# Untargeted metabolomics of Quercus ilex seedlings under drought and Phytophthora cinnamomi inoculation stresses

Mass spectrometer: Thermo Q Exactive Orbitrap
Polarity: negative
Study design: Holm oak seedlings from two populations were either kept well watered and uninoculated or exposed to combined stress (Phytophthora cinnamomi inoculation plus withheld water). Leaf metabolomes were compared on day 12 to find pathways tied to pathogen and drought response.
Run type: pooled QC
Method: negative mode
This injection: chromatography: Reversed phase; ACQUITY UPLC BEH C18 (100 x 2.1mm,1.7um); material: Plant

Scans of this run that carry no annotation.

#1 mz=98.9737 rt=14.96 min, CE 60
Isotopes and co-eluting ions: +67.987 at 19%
78.9591 | 41 / 80.9633 | 100 / 81.9532 | 8 / 98.9738 | 15

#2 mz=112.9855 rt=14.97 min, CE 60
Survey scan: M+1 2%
68.9958 | 100

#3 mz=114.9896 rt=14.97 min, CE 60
68.9958 | 100 / 78.9592 | 8 / 97.9314 | 22 / 114.9901 | 4

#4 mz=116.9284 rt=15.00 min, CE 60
99.9259 | 93 / 116.9286 | 100

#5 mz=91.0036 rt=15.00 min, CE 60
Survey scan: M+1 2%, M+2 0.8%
53.9822 | 100 / 55.5186 | 97 / 59.5625 | 90 / 71.4250 | 93 / 75.2068 | 91
